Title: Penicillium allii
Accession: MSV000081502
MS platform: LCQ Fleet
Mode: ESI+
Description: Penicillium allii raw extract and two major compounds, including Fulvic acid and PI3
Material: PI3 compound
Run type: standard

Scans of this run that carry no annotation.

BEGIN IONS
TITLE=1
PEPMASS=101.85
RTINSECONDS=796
90.29 100
99.22 55
END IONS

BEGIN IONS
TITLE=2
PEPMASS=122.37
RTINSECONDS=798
110.78 100
101.88 89
110.05 25
80.77 18
122.29 8
103.99 3
104.97 2
END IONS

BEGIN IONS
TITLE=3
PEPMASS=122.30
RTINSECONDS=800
101.91 100
110.75 83
110.14 44
80.76 31
122.07 13
104.01 6
104.95 5
93.94 2
END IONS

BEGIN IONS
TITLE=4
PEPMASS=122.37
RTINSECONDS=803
110.75 100
101.91 99
110.08 29
80.71 19
122.18 9
103.92 5
104.89 3
78.88 2
END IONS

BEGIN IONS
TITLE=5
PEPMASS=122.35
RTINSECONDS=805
101.91 100
110.76 94
110.10 31
80.77 20
122.09 9
103.97 5
104.89 3
END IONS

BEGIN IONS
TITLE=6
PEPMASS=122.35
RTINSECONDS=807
110.65 100
101.92 83
80.72 21
109.90 13
122.21 9
103.91 4
104.94 3
END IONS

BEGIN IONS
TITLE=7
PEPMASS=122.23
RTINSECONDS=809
110.67 100
80.79 92
101.88 57
104.94 22
103.97 17
122.00 17
109.65 12
78.84 7
111.82 5
58.78 3
93.99 3
END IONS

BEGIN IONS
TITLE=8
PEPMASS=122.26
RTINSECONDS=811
80.81 100
101.93 90
110.77 80
122.05 25
103.98 25
110.08 19
104.91 16
93.95 12
78.82 8
119.22 6
94.85 3
111.90 3
END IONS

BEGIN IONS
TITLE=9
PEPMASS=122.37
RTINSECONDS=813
110.70 100
101.92 82
80.82 19
110.08 18
122.20 12
103.84 5
104.90 4
119.53 3
109.26 2
END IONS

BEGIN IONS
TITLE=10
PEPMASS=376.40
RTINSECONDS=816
302.27 100
293.28 78
358.35 26
209.09 21
292.43 13
275.24 7
210.20 4
219.15 2
END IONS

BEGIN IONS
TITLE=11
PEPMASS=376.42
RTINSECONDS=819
302.24 100
293.29 76
358.45 27
209.11 23
292.43 13
275.24 5
210.16 3
219.09 3
END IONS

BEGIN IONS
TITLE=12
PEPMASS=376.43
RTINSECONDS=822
302.35 100
293.26 82
358.43 29
209.10 16
292.48 14
275.29 7
210.13 6
219.15 4
END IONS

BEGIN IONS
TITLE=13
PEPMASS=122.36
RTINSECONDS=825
110.71 100
101.91 82
80.84 18
110.02 16
122.22 8
104.93 5
103.97 3
END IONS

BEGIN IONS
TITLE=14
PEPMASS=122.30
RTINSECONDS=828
110.57 100
101.93 83
80.81 35
103.93 12
121.94 8
109.95 8
104.99 5
122.67 4
93.86 4
78.94 3
119.66 2
59.72 2
109.12 2
END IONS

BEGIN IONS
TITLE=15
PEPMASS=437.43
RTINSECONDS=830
303.28 100
304.27 11
407.44 11
377.34 6
243.26 4
419.43 4
259.19 3
408.48 2
END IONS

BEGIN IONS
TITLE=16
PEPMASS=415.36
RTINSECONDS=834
118.92 100
295.14 53
277.22 24
132.98 18
397.46 16
279.24 12
126.86 11
247.08 7
259.16 6
151.03 4
251.17 3
199.05 2
217.03 2
145.06 2
END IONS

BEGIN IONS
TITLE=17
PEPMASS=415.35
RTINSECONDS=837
118.98 100
295.25 46
132.93 15
277.14 14
126.96 10
397.39 9
247.13 7
251.28 4
279.27 4
151.00 3
259.20 3
END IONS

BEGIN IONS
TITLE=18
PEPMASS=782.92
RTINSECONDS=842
502.52 100
763.89 26
736.90 24
520.62 20
724.78 19
597.98 19
745.13 13
546.06 13
723.69 12
503.12 12
599.76 12
685.81 12
732.85 11
755.82 11
647.06 11
573.70 10
526.63 8
575.11 8
END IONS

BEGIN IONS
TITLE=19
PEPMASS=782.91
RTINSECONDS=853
502.65 100
764.99 33
520.49 29
724.85 24
723.60 24
597.62 16
765.98 14
736.82 14
441.71 10
685.07 8
638.66 8
715.45 8
725.85 7
663.66 7
480.36 6
506.24 6
494.99 6
244.21 6
END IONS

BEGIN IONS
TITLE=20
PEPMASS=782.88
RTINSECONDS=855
502.52 100
520.53 24
723.93 19
723.04 14
750.25 12
492.43 8
718.10 7
740.53 6
721.92 6
773.09 6
765.33 6
596.79 5
690.90 5
560.38 5
644.38 5
END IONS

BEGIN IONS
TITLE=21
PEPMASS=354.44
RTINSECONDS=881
175.05 100
102.96 43
337.04 23
285.10 2
END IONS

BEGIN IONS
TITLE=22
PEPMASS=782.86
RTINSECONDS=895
502.65 100
520.60 38
724.17 31
597.67 16
746.96 15
537.80 14
458.17 13
443.05 12
523.57 10
725.11 10
598.81 9
722.88 8
601.79 7
719.80 7
629.05 6
722.05 6
472.74 5
764.60 5
END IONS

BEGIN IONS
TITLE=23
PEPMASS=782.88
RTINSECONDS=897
520.60 100
502.71 73
724.71 44
723.80 30
736.96 19
758.55 19
599.79 15
747.19 11
684.79 10
761.92 9
321.98 8
525.76 8
546.59 8
598.87 7
615.06 7
722.79 7
506.53 6
551.92 6
END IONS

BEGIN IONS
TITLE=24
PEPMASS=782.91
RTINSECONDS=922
502.48 100
723.74 49
520.63 46
724.87 24
764.77 21
599.89 20
446.43 12
684.82 11
694.87 11
597.73 9
355.57 8
765.53 8
722.74 8
489.31 7
603.34 7
523.60 6
590.34 6
664.83 6
END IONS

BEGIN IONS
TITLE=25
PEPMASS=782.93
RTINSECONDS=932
502.60 100
520.51 32
724.80 24
597.97 23
764.63 12
722.65 12
684.98 10
727.91 10
443.18 9
599.83 9
465.49 6
552.00 5
689.39 5
260.12 5
619.43 5
369.35 4
601.91 4
540.06 4
END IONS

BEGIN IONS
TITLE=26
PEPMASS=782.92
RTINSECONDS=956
502.72 100
724.76 54
520.76 37
685.06 28
599.84 25
761.29 22
722.69 21
723.55 16
752.08 15
599.14 10
223.34 10
694.96 9
586.49 7
553.51 7
695.90 7
569.75 6
538.12 6
551.86 5
END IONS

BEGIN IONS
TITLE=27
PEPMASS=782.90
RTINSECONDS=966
502.58 100
520.58 50
723.67 41
724.98 26
764.64 23
598.01 21
737.86 15
443.46 14
602.09 9
410.88 8
736.23 8
523.65 7
584.16 7
770.54 7
746.99 6
765.29 6
600.06 6
698.12 6
END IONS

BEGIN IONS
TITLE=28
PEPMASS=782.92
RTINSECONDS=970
502.65 100
520.68 35
599.75 28
723.94 21
684.86 20
723.23 14
724.89 12
739.24 8
597.49 7
760.94 6
683.62 6
561.25 5
739.96 5
603.21 4
285.12 4
602.00 3
552.86 3
598.63 3
END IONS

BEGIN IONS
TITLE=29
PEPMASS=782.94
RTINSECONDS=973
502.67 100
723.68 42
520.49 37
599.80 26
724.72 24
597.96 19
601.62 18
503.84 13
647.06 12
505.10 11
438.65 10
673.53 8
353.50 8
598.78 8
773.90 8
605.96 7
516.23 7
746.29 6
END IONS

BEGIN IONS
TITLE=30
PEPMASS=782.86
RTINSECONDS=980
502.67 100
520.58 72
724.01 62
724.76 49
685.18 20
523.65 20
538.00 12
696.02 11
715.31 10
599.91 10
467.60 8
539.58 7
765.01 7
711.73 7
727.50 7
554.05 6
592.62 6
722.94 6
END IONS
